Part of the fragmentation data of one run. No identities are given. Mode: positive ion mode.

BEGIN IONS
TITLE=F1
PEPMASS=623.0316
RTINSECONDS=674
540.008 100
623.034 72
393.971 51
413.979 31
269.926 28
274.935 27
457.981 27
475.992 26
175.132 24
204.974 22
END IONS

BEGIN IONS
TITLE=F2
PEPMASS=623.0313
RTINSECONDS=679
540.003 100
393.969 89
604.601 68
623.032 66
413.979 65
264.270 63
351.966 53
395.973 48
333.957 47
339.292 45
END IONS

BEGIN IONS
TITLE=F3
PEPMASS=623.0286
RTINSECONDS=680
623.032 100
540.004 65
604.597 47
264.268 47
475.994 37
605.605 35
393.965 24
478.999 21
558.015 21
331.958 21
END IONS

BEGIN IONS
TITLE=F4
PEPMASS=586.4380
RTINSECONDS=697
586.440 100
133.102 20
494.374 18
171.117 18
225.148 18
177.164 16
243.212 16
286.194 15
121.099 15
109.102 15
END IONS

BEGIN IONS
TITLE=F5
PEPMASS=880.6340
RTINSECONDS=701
556.526 100
538.518 60
557.532 30
284.295 22
272.259 18
539.518 17
266.284 16
558.534 9
520.502 9
540.526 7
END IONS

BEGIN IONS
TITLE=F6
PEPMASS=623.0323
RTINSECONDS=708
264.268 100
623.033 74
236.237 57
604.602 43
540.004 36
204.974 31
477.986 30
331.952 29
287.954 28
251.253 26
END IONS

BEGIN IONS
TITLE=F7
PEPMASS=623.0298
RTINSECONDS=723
540.004 100
623.034 91
274.931 59
247.933 54
236.235 51
351.957 51
343.147 51
415.979 51
393.970 47
248.983 45
END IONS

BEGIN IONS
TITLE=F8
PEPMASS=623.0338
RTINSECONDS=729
623.032 100
558.020 43
540.007 35
477.984 28
413.980 25
455.985 23
415.969 23
619.369 20
621.522 19
604.602 18
END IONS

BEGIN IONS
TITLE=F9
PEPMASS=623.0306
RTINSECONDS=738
477.995 100
623.029 83
558.021 42
621.396 40
508.535 35
620.367 31
540.010 23
353.955 21
END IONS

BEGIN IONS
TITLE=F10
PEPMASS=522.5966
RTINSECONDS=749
522.596 100
END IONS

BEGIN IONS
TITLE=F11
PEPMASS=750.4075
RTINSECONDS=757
709.381 100
710.384 67
711.380 57
712.384 22
693.356 7
748.562 5
653.337 5
579.516 5
578.507 5
709.092 5
END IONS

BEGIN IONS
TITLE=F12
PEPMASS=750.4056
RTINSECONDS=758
709.378 100
710.383 52
711.380 40
712.385 14
750.407 10
693.360 9
713.377 7
747.488 6
694.356 6
578.516 5
END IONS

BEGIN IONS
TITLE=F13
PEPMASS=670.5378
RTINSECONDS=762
414.299 100
415.305 29
308.256 20
416.309 11
201.164 11
225.161 10
339.274 9
637.507 9
667.537 8
157.124 8
END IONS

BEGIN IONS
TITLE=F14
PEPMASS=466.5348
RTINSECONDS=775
466.535 100
464.285 6
END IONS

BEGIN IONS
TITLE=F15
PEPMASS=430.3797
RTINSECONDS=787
165.091 100
430.380 66
164.083 21
136.091 18
166.096 16
205.125 11
111.115 8
247.175 7
137.100 6
411.371 6
END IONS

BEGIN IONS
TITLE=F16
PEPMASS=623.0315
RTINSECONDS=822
623.039 100
540.006 81
477.996 69
558.028 41
351.959 32
415.970 32
475.997 30
351.001 30
353.958 29
393.971 28
END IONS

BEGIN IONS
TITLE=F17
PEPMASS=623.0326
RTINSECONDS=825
623.029 100
540.009 72
477.984 42
475.995 41
267.935 37
393.972 37
331.955 31
455.990 30
415.967 30
558.021 27
END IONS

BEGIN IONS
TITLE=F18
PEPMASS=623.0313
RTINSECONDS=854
540.004 100
623.030 98
393.969 53
558.015 52
475.993 51
477.989 50
415.972 48
455.985 47
351.964 29
395.971 25
END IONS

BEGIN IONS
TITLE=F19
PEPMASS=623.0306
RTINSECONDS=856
623.035 100
540.007 90
393.969 58
558.014 44
477.991 37
331.952 35
455.985 35
413.977 33
475.994 31
415.969 29
END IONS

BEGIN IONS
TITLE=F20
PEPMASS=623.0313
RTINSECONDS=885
540.007 100
477.990 94
623.035 86
475.994 69
558.014 66
393.971 58
455.986 52
331.954 37
191.957 36
351.957 32
END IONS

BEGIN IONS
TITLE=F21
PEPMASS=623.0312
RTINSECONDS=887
623.030 100
540.006 96
477.987 57
475.993 43
455.987 37
558.012 36
353.954 26
291.937 22
393.970 22
351.960 21
END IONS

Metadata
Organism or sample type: Homo sapiens
Acquired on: maXis
Study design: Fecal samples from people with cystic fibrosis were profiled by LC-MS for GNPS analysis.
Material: feces
Clinical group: cystic fibrosis
Study: CF Fecal study
Repository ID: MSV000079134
